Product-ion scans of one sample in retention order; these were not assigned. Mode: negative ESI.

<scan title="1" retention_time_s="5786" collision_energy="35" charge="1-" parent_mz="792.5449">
<x>226.2597 430.3331 458.0986 550.2463 577.1011 622.6788 668.5474 692.3329 732.8641 746.0411 746.8231 766.1147 773.8059 774.6268</x>
<rel_int>19.5 40.7 22.4 43.8 31.1 22.3 25.5 35.6 31.9 51.4 58.0 28.4 27.3 100.0</rel_int>
</scan>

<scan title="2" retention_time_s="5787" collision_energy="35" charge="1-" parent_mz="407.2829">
<x>329.2959 343.4080 361.1141 389.3347</x>
<rel_int>2.7 6.8 1.5 100.0</rel_int>
</scan>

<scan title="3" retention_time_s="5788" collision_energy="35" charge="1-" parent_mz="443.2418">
<x>193.1916 293.0917 317.1977 353.4123 355.1327 356.4234 358.8226 397.2998 399.4243 407.3453 415.9179 425.1974 428.1253 435.0627</x>
<rel_int>25.6 37.6 17.9 24.0 22.7 15.4 15.1 59.1 42.5 88.0 20.8 100.0 14.4 16.6</rel_int>
</scan>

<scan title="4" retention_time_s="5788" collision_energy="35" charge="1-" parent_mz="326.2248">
<x>134.9597 136.0091 174.1435 174.9893 175.9699 188.7992 189.9175 199.1452 242.2089 243.2495 281.2599 283.2773 299.2336 309.3620</x>
<rel_int>100.0 34.0 10.0 19.8 10.9 12.4 10.9 10.2 35.1 33.1 12.8 25.5 11.2 77.2</rel_int>
</scan>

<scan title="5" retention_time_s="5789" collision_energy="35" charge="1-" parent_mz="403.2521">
<x>134.9973 148.9418 265.1913 271.1730 313.2915 339.2511 346.2371 357.0938 359.4223 367.3342 375.4323 381.0519 384.7820 386.7128</x>
<rel_int>13.0 33.1 20.0 14.5 16.6 64.2 16.6 53.0 100.0 19.4 34.7 20.2 84.3 84.1</rel_int>
</scan>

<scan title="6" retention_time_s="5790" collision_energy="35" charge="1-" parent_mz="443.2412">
<x>150.9277 269.2269 277.2120 293.2146 324.0874 353.2114 369.2569 387.4417 389.4044 390.4188 399.3233 404.0620 407.3872 425.2878</x>
<rel_int>8.7 12.0 10.2 18.6 10.0 26.5 13.1 100.0 25.0 12.3 33.7 10.9 30.9 52.4</rel_int>
</scan>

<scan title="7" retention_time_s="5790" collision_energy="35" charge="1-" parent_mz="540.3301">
<x>344.1604 377.1063 401.1122 472.4036 480.3616 481.0180 494.4282 495.2495 496.2650 504.7711 522.5613 530.8175</x>
<rel_int>1.4 1.2 1.3 1.4 100.0 1.8 6.5 1.4 4.2 1.1 2.6 2.3</rel_int>
</scan>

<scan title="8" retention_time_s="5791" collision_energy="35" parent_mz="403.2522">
<x>229.2188 301.3109 309.0749 320.2294 339.3314 340.8042 358.8615 367.2749 369.3001 375.3668 381.8336 385.2117 387.3791 396.1376</x>
<rel_int>3.9 7.3 5.1 7.0 34.5 7.3 11.7 6.8 3.9 10.7 12.4 75.0 100.0 4.2</rel_int>
</scan>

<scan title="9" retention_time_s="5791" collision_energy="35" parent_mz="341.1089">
<x>112.9547 118.9423 143.1719 161.0342 178.9035 199.1089 203.9617 287.2451 297.1744 313.0444 322.3757 323.3174 324.2881 325.3646</x>
<rel_int>14.7 13.5 15.6 28.0 81.0 16.0 45.7 13.0 14.5 17.2 38.1 100.0 19.2 15.6</rel_int>
</scan>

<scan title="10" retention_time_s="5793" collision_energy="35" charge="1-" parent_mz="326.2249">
<x>135.0704 136.1079 175.0282 176.0173 189.1426 190.0898 204.2318 242.1225 243.1042 257.3132 258.1650 283.2812 309.2477 311.2071</x>
<rel_int>100.0 35.3 24.9 9.3 14.5 12.4 7.1 28.8 32.1 23.5 35.1 24.0 52.6 9.1</rel_int>
</scan>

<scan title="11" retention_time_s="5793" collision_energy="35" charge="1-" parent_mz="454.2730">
<x>365.9656 408.3649 410.1720 418.2208 435.3665 436.2827</x>
<rel_int>1.2 100.0 3.1 1.1 2.4 3.6</rel_int>
</scan>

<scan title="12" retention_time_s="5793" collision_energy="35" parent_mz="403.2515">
<x>147.1113 148.9733 223.2422 229.1199 307.2538 311.2349 332.3963 339.2924 357.3134 359.2827 372.3159 385.3560 386.2618 387.3417</x>
<rel_int>9.0 5.9 6.3 5.1 8.0 5.0 4.5 23.4 26.8 19.0 5.9 59.0 6.2 100.0</rel_int>
</scan>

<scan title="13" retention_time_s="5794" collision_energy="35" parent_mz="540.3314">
<x>332.3694 379.9265 400.2013 478.4556 480.3342 481.3726 494.3129 495.5682 496.4418 504.4951 520.6140 521.4426 522.2525</x>
<rel_int>2.4 1.3 1.2 1.3 100.0 2.5 10.4 1.9 1.4 1.0 2.1 1.8 7.5</rel_int>
</scan>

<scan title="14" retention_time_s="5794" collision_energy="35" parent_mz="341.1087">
<x>113.0103 119.0006 142.9781 161.0037 176.1317 178.9460 199.0457 203.1766 204.1194 285.2117 297.2850 299.3435 313.2601 323.3171</x>
<rel_int>20.2 9.5 10.5 28.1 8.4 83.2 16.2 14.3 73.0 19.5 44.0 39.9 22.2 100.0</rel_int>
</scan>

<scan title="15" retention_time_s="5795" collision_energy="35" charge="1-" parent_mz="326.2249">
<x>107.0204 135.0152 135.9998 174.0532 175.0611 176.1286 189.0448 190.1584 242.2109 243.2451 257.1625 258.1919 283.2214 309.2823</x>
<rel_int>5.6 100.0 40.0 19.9 14.8 6.1 10.4 12.3 21.5 13.1 17.3 12.5 8.7 41.4</rel_int>
</scan>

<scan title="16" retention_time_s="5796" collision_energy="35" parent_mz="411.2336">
<x>185.1705 281.3081 339.2426 349.0636 357.3655 365.2260 367.3192 373.2386 388.7104 390.4020 391.2995 392.3800 393.3677 395.0650</x>
<rel_int>6.7 22.6 100.0 7.2 21.9 16.1 25.0 6.3 5.6 15.3 12.2 38.6 49.4 11.7</rel_int>
</scan>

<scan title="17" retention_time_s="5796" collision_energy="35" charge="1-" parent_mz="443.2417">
<x>225.1956 271.3403 348.6835 357.0941 359.1274 373.3375 381.1078 399.3646 400.2242 401.4769 407.4835 409.3692 426.6893 427.3809</x>
<rel_int>10.4 53.8 16.7 8.0 9.7 7.0 100.0 19.3 11.1 9.6 14.4 9.3 8.6 19.9</rel_int>
</scan>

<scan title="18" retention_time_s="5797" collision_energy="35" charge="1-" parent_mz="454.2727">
<x>408.2900 435.8974 437.0130</x>
<rel_int>100.0 3.8 1.2</rel_int>
</scan>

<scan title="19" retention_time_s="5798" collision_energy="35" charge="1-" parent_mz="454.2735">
<x>271.2435 408.2910 410.4289 419.2721 435.4160 436.1631</x>
<rel_int>1.1 100.0 1.0 1.2 1.7 5.1</rel_int>
</scan>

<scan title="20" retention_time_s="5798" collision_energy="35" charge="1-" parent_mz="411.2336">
<x>193.1649 281.3264 298.1043 339.3922 357.2340 364.9435 367.3907 375.2836 383.3988 388.8382 390.2954 392.3317 393.3758 394.9264</x>
<rel_int>6.7 22.3 6.3 100.0 14.5 18.8 18.7 4.9 7.7 8.6 6.6 25.4 51.1 24.7</rel_int>
</scan>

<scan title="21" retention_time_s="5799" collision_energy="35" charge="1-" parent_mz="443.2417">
<x>271.3024 335.2298 348.8494 381.0699 384.3023 388.4286 389.3414 397.2202 398.7338 400.7166 401.4579 409.2696 426.9171 439.3337</x>
<rel_int>33.9 11.7 13.2 100.0 6.9 19.6 4.5 4.1 6.1 35.4 9.7 5.1 8.2 7.0</rel_int>
</scan>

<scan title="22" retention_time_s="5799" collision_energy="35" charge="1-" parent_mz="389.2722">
<x>207.1179 317.0144 319.2327 327.3938 329.3940 331.3943 337.3980 345.3155 347.0833 355.0706 371.2732 373.2882 374.3512 376.3448</x>
<rel_int>3.8 2.2 2.3 10.6 2.7 2.3 4.3 40.3 10.1 2.4 5.9 100.0 13.8 8.9</rel_int>
</scan>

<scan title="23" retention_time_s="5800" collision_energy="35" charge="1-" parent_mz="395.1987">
<x>230.9883 239.2759 279.0491 325.2743 335.3982 339.0901 343.4233 353.3161 354.2117 361.3578 374.6671 377.2816 379.0888 380.0459</x>
<rel_int>8.8 10.5 12.4 83.1 33.4 10.0 95.7 50.0 13.7 14.6 16.7 17.3 100.0 49.9</rel_int>
</scan>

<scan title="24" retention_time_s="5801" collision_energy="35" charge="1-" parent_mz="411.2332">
<x>283.3029 298.3669 305.2236 327.3886 329.3748 339.4209 341.2289 352.2001 357.3346 367.1839 383.4235 392.3127 393.4557 395.1421</x>
<rel_int>11.7 5.0 7.9 3.5 9.2 100.0 8.5 3.4 7.2 41.3 4.9 60.9 58.1 11.1</rel_int>
</scan>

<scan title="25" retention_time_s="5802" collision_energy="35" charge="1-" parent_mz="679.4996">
<x>201.2452 261.2151 349.0714 369.4066 407.3951 483.1704 507.4020 567.4964 615.7624 633.3718 635.1962 643.3582 660.0942 661.2799</x>
<rel_int>23.7 32.0 33.4 33.5 25.8 47.9 22.1 20.8 30.7 72.5 100.0 29.0 23.0 86.7</rel_int>
</scan>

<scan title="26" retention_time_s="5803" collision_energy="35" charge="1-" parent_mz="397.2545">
<x>207.0342 228.2642 251.1121 310.2491 312.9539 325.3104 328.2573 343.2418 351.1966 353.3438 369.1562 377.3326 379.2285 380.0040</x>
<rel_int>9.2 11.4 17.7 9.4 10.6 11.1 14.0 97.4 11.1 82.7 21.2 17.1 100.0 50.3</rel_int>
</scan>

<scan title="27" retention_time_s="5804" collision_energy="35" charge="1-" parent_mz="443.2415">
<x>208.9492 271.1932 331.2713 349.1600 355.1827 371.1646 381.1048 388.3321 389.4057 399.3639 400.3916 407.4803 409.4249 427.1841</x>
<rel_int>5.9 46.7 7.3 27.1 8.6 8.0 100.0 30.7 13.5 9.0 16.2 10.3 15.0 47.7</rel_int>
</scan>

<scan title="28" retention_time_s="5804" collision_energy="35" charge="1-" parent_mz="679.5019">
<x>271.2527 331.2229 374.0873 500.3968 559.5379 595.0963 607.2868 616.7730 633.3385 635.4372 643.2208 651.5375 656.8087 661.4322</x>
<rel_int>100.0 10.8 19.8 10.9 10.4 10.6 12.7 15.8 23.8 50.7 17.1 9.9 13.5 84.7</rel_int>
</scan>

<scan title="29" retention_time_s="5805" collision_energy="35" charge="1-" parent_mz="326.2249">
<x>134.9342 160.0865 174.0982 174.9771 183.0957 189.1130 202.1145 239.2272 242.2209 257.1410 258.1208 307.2935 308.2534 311.2145</x>
<rel_int>100.0 3.6 24.2 11.4 2.5 16.3 2.4 2.5 28.9 20.9 4.3 3.3 3.6 2.3</rel_int>
</scan>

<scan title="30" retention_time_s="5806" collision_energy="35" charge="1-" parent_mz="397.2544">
<x>150.9302 161.1145 227.2688 279.3307 285.2190 317.3860 323.3642 325.4021 337.4164 343.3772 353.2600 369.7789 377.3996 379.0960</x>
<rel_int>14.5 6.5 9.3 5.2 6.6 7.0 6.7 41.7 10.5 66.7 23.4 7.2 29.7 100.0</rel_int>
</scan>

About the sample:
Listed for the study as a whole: Petroselinum crispum, blank sample
Mass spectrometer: LTQ-FT (Thermo Fisher Scientific)
Sample: cultivar: Paramount; organism: Petroselinum crispum; treatment: cultivation shelf grown, 34S labeled
Study: LC-MS analysis of parsley
Repository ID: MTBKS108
